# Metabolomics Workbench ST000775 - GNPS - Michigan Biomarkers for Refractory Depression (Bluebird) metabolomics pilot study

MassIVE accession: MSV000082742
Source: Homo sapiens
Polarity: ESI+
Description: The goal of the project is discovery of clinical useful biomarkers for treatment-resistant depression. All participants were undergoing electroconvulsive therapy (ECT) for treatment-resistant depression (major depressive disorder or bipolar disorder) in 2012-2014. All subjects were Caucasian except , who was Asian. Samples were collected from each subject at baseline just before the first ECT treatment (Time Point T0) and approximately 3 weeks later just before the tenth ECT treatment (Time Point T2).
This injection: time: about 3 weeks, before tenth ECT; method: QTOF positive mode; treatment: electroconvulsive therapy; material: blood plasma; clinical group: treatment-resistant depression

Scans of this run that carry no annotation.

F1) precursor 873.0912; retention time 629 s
strong (>30%): 575.501 599.504
medium (5-30%): 551.506 573.487 577.518 601.516 855.735 855.769

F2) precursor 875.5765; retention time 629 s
strong (>30%): 575.499 576.503 577.514 578.518 601.515 602.519 858.759
medium (5-30%): 263.238 265.254 313.275 603.536 604.533 840.750 872.980
weak (<5%): 239.238 264.242 339.290 574.490

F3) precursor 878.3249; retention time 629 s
strong (>30%): 576.503 577.511 578.517 579.525 580.528 602.519 603.525 604.529
medium (5-30%): 575.502 581.533 601.517 605.535 860.769
weak (<5%): 606.547

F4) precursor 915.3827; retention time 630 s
strong (>30%): 610.873 611.879 612.885
medium (5-30%): 59.063 609.867 613.891
weak (<5%): 614.893

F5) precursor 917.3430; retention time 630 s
strong (>30%): 612.884 613.891 917.342
medium (5-30%): 611.880 614.897

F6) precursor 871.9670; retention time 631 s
strong (>30%): 563.503 565.526 572.580 574.494 575.507 577.516 589.519 591.531 598.496 603.533
medium (5-30%): 265.260 313.277 549.492 550.495 551.533 565.498 573.485 574.466 574.607 576.505 599.494 600.505 600.612 601.523 813.637 854.727 854.784 855.713

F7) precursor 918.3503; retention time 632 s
strong (>30%): 613.891 918.349
medium (5-30%): 612.887 614.898

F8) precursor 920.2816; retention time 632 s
strong (>30%): 613.893 614.897 615.900
medium (5-30%): 616.905

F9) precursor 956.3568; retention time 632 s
strong (>30%): 956.361
medium (5-30%): 59.063 100.113
weak (<5%): 673.505

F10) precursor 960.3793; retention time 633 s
strong (>30%): 960.379
medium (5-30%): 59.063 737.643
weak (<5%): 60.065 88.077 589.533 601.535 602.513 603.544 612.866 632.618 645.511 673.512 872.750 884.808 885.751 885.794 894.743 925.757 943.803 943.826 943.842

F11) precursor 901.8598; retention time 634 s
strong (>30%): 577.518 578.520 600.506 601.517 602.520 603.534 604.536 606.552 627.534 628.537 884.776
medium (5-30%): 271.243 289.254 290.257 313.274 339.290 340.293 551.501 552.507 575.501 576.506 599.503 605.550 866.766 898.903
weak (<5%): 263.237 265.253 883.863

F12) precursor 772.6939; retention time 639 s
strong (>30%): 100.112 772.700
medium (5-30%): 343.194 344.202
weak (<5%): 83.089 184.072 184.079 369.354 370.353

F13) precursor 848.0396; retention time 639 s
strong (>30%): 548.477 549.486 550.484 550.502 574.488 574.506 575.488 575.514 576.515 601.532 602.525
medium (5-30%): 263.244 505.149 547.464 547.486 549.440 549.528 551.492 565.520 574.463 577.521 588.531 601.486 602.551 602.573 603.536 812.710 830.720

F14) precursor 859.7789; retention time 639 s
strong (>30%): 577.520 603.536 859.771

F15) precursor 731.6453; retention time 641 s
strong (>30%): 59.063 731.638
medium (5-30%): 133.084 184.074 671.572
weak (<5%): 714.434 722.932 722.956

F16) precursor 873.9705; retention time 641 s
strong (>30%): 574.592 575.504 576.506 599.497 600.507 856.746
medium (5-30%): 252.267 552.505 573.488 574.490 577.523 578.524 591.546 600.586 601.519 602.522

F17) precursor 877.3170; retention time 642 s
strong (>30%): 577.516 578.521 603.533 604.538
medium (5-30%): 575.503 576.508 579.533 580.537
weak (<5%): 265.254 860.777

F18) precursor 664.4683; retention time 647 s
strong (>30%): 369.350
medium (5-30%): 287.271 496.246 552.329 608.382 629.509 647.543
weak (<5%): 278.288 496.280 647.597

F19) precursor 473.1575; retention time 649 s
strong (>30%): 195.036 237.084
medium (5-30%): 116.969 279.094 473.157

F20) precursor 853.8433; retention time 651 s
strong (>30%): 551.503 552.506 579.534 580.537
medium (5-30%): 608.569

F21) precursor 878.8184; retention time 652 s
strong (>30%): 577.514 579.529 605.545 878.809
medium (5-30%): 265.253 551.502 579.092 607.161 607.551 861.788 876.000
weak (<5%): 239.237 578.527 581.114

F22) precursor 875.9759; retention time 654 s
strong (>30%): 575.499 576.507 577.518 578.521 601.515 602.521
medium (5-30%): 603.536 604.539 858.757

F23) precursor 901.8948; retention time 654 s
strong (>30%): 601.515 602.521 604.535
medium (5-30%): 577.522 578.525 600.501 602.623 603.537 628.545 884.777 884.873
weak (<5%): 627.536

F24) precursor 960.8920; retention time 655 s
strong (>30%): 960.881
medium (5-30%): 100.113 737.642 943.806
weak (<5%): 415.357 441.370 645.525 673.521 925.787

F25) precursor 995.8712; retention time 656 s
strong (>30%): 910.784 995.869
weak (<5%): 913.792

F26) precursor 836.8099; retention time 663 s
strong (>30%): 537.520 563.537
medium (5-30%): 551.503 565.552 577.520 819.782
weak (<5%): 549.489

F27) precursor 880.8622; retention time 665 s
strong (>30%): 579.533 607.564
medium (5-30%): 551.503 635.597
weak (<5%): 523.472

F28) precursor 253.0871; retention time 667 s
strong (>30%): 59.064 116.969 195.037
medium (5-30%): 134.979 253.090

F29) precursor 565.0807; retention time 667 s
strong (>30%): 371.055
medium (5-30%): 195.036 329.009 565.077
weak (<5%): 310.999

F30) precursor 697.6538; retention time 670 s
strong (>30%): 59.063 582.555 697.657
medium (5-30%): 369.347 370.356 561.499 580.528 582.514 679.525 679.691 695.323
weak (<5%): 133.088 195.039 371.364 503.470 580.572 638.166 679.670

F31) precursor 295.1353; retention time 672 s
strong (>30%): 116.969 195.036 237.083
medium (5-30%): 134.979

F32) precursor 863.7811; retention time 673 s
strong (>30%): 863.776
medium (5-30%): 564.503 576.529 577.523 578.527 590.516 590.548 606.557
weak (<5%): 563.486 563.511 564.549 565.521 566.528 575.507 576.494 577.497 578.496 589.516 591.537 592.540 603.513 604.525 604.556 605.538 786.649 837.588 846.722 861.004

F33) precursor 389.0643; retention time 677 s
strong (>30%): 195.036
medium (5-30%): 116.968 371.055 389.065

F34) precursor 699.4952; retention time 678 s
strong (>30%): 699.490
medium (5-30%): 579.530 601.516
weak (<5%): 447.250 617.531 697.226

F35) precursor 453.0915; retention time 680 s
strong (>30%): 259.064 453.091
medium (5-30%): 217.017

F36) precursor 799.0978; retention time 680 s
strong (>30%): 217.019 411.047 605.078
medium (5-30%): 587.066 799.109
weak (<5%): 393.039

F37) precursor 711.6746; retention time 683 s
strong (>30%): 711.670
medium (5-30%): 59.063 195.029 369.351 593.891 693.667
weak (<5%): 100.125 438.341

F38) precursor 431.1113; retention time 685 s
strong (>30%): 195.036 237.083
medium (5-30%): 116.968 431.112

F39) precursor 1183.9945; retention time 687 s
strong (>30%): 429.371 1183.984
medium (5-30%): 445.367

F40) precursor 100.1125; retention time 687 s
strong (>30%): 55.058 83.088 100.114

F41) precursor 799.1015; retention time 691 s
strong (>30%): 217.018 411.048 605.073
medium (5-30%): 799.101

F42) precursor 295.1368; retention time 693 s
strong (>30%): 116.969 195.037 237.084
medium (5-30%): 134.979
weak (<5%): 196.040 295.134

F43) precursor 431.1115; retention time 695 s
strong (>30%): 195.036 237.083
medium (5-30%): 116.968 431.111

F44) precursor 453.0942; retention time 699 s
strong (>30%): 217.020 259.064
medium (5-30%): 453.091

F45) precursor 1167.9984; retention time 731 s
strong (>30%): 429.372 445.365 1167.989
weak (<5%): 503.421

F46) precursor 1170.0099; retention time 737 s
strong (>30%): 429.373 1170.009
medium (5-30%): 430.377 431.379 445.367 446.371
weak (<5%): 447.373 488.432 504.424

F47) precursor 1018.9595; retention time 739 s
strong (>30%): 1018.970
medium (5-30%): 577.521 605.550 717.674 719.690 745.708
weak (<5%): 633.580 661.609 689.643

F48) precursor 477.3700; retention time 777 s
strong (>30%): 59.063 195.036 217.017 269.036 417.056
medium (5-30%): 105.029 223.022 223.036 237.084 241.124 273.019 283.146 283.217 296.956 298.903 303.043 313.026 314.983 345.094 356.930 356.993 365.116 372.941 416.953 416.982 442.326 460.248 460.275

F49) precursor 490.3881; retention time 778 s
strong (>30%): 100.112 195.036 237.083 238.085
medium (5-30%): 59.063 83.088 116.966 133.085 196.041 295.133 296.130 296.147 325.912 342.013 369.915 432.121 455.328 455.350 455.364 473.263
weak (<5%): 87.046 342.029 385.964 431.148 473.341

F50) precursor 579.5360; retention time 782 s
strong (>30%): 579.534
weak (<5%): 123.118 195.035 239.002 253.092 253.253 385.185 519.148 519.210

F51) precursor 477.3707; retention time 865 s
strong (>30%): 59.063 195.037 417.051 477.371
medium (5-30%): 217.019 223.025 238.997 259.066 269.041 283.224 314.981 314.997 345.091 356.933 356.998 365.102 372.944 372.984 416.923 416.983 417.016 417.170 442.325 460.284
weak (<5%): 261.026 263.091 298.882 373.007
